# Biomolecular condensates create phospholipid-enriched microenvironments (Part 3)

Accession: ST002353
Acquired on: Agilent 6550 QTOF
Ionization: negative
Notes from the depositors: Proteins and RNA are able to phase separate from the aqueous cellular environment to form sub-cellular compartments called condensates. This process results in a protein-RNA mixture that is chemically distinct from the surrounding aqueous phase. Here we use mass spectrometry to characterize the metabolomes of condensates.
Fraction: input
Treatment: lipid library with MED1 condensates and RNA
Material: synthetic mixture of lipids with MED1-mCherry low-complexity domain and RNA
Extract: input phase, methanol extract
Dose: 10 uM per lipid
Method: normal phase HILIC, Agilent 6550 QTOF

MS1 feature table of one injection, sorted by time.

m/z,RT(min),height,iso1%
179.015,26.24,8.1e3,-
343.005,26.24,7.4e3,-
143.035,26.26,6.7e3,-
133.010,26.28,1.4e4,-
154.063,26.28,1.0e4,-
287.036,26.28,9.4e3,-
153.012,26.29,8.8e3,-
102.006,26.29,8.1e3,-
259.003,26.31,9.5e3,-
192.991,26.31,8.8e3,-
201.026,26.31,8.2e3,-
431.091,26.31,7.8e3,-
248.040,26.33,9.6e3,-
129.092,26.36,1.4e4,-
641.152,26.38,2.3e4,-
421.105,26.38,8.4e3,-
165.020,26.38,8.2e3,-
251.013,26.38,7.1e3,-
367.177,26.39,7.7e3,-
161.020,26.41,8.5e3,-
197.022,26.41,8.3e3,-
100.012,26.41,7.6e3,-
349.057,26.43,1.7e4,-
335.046,26.43,1.6e4,-
332.041,26.43,1.2e4,-
376.986,26.43,8.1e3,-
345.151,26.43,7.6e3,-
288.034,26.44,1.2e4,-
445.106,26.44,9.0e3,-
420.110,26.44,8.8e3,-
326.992,26.46,1.2e4,-
113.989,26.46,1.0e4,-
197.081,26.48,1.3e4,-
205.025,26.48,9.9e3,-
157.061,26.48,7.7e3,-
464.115,26.51,9.3e3,-
236.038,26.54,1.5e4,-
955.224,26.54,1.1e4,-
55.018,26.56,9.8e3,-
162.044,26.56,8.7e3,-
203.035,26.56,8.6e3,-
431.090,26.56,7.7e3,-
351.041,26.57,9.6e3,-
295.181,26.59,7.9e3,-
259.002,26.61,8.1e3,-
650.102,26.62,8.8e3,-
157.089,26.64,1.2e4,-
153.012,26.64,1.0e4,-
418.031,26.66,9.8e3,-
235.161,26.69,1.3e4,-
132.014,26.71,1.0e4,-
325.196,26.71,9.8e3,-
933.243,26.72,1.5e4,-
231.049,26.74,1.2e4,-
115.076,26.74,1.1e4,-
431.090,26.74,9.0e3,-
445.106,26.76,9.0e3,-
341.009,26.77,1.4e4,-
207.010,26.77,1.2e4,-
276.168,26.77,9.6e3,-
142.994,26.84,1.1e4,-
192.991,26.84,1.0e4,-
633.186,26.86,1.4e4,-
636.085,26.87,9.2e3,-
418.032,26.87,8.6e3,-
207.009,26.89,1.1e4,-
132.013,26.91,8.7e3,-
332.040,26.92,1.1e4,-
256.236,26.94,1.2e4,-
223.010,26.94,1.0e4,-
431.091,26.94,8.7e3,-
130.994,26.95,1.9e4,-
176.999,26.95,1.0e4,-
249.185,27.02,1.0e4,-
192.031,27.05,2.5e4,-
187.062,27.07,1.1e4,-
208.996,27.07,1.0e4,-
212.981,27.09,1.1e4,-
209.154,27.14,1.2e4,-
205.024,27.14,9.5e3,-
1035.992,27.17,2.0e4,-
115.040,27.19,9.6e3,-
154.062,27.20,9.9e3,-
326.993,27.22,1.3e4,-
294.984,27.23,1.2e4,-
289.245,27.29,1.2e4,-
636.085,27.29,1.0e4,-
275.056,27.30,1.2e4,-
141.092,27.32,1.2e4,-
347.003,27.32,1.1e4,-
130.994,27.34,1.9e4,-
202.999,27.34,1.1e4,-
207.010,27.37,9.5e3,-
309.034,27.38,9.9e3,-
145.014,27.42,1.2e4,-
192.034,27.53,2.4e4,-
289.251,27.58,1.3e4,-
628.140,27.62,1.1e4,-
188.025,27.63,1.4e4,-
633.185,27.63,1.1e4,-
